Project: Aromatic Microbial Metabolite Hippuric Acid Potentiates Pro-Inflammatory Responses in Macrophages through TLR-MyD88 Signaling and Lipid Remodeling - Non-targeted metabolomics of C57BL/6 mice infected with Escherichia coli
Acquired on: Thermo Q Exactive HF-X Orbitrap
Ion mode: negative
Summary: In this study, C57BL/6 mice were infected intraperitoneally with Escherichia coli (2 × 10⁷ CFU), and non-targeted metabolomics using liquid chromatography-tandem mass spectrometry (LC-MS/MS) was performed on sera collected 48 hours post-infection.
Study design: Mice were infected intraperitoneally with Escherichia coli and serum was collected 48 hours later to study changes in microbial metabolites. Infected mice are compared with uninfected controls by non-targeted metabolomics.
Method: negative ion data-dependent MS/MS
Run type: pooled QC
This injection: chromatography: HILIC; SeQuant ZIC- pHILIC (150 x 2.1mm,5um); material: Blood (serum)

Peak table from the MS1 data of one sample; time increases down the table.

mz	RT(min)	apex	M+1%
179.012	1.96	1.2e6	-
251.129	1.96	1.0e6	-
103.040	1.96	5.8e5	-
92.022	1.96	5.2e5	-
143.035	1.96	3.9e5	-
74.991	1.96	3.8e5	-
73.029	1.98	3.3e6	-
244.119	1.98	5.2e5	-
169.098	1.99	1.8e6	-
162.893	1.99	1.1e6	-
156.895	1.99	5.2e5	-
93.035	2.00	6.2e6	-
138.020	2.00	4.4e6	-
143.108	2.00	4.1e6	-
143.916	2.00	1.9e6	-
96.970	2.00	9.4e5	-
102.056	2.00	7.3e5	-
174.957	2.00	6.8e5	-
160.893	2.00	5.6e5	-
159.894	2.00	5.4e5	-
240.871	2.00	4.2e5	-
170.997	2.02	4.1e5	-
82.954	2.05	5.8e5	-
194.906	2.06	5.1e6	-
157.123	2.06	4.7e6	-
195.906	2.06	6.4e5	-
84.009	2.08	2.1e6	-
143.916	2.09	4.7e6	-
144.916	2.09	4.7e5	-
187.905	2.09	3.9e5	-
77.013	2.11	2.3e6	-
117.929	2.12	6.1e6	8
118.918	2.13	1.0e6	-
138.020	2.15	4.6e6	-
187.007	2.15	3.7e6	-
216.854	2.16	4.9e6	-
115.076	2.16	4.0e6	-
294.831	2.16	1.0e6	25
217.854	2.18	1.1e6	-
117.929	2.19	6.6e6	-
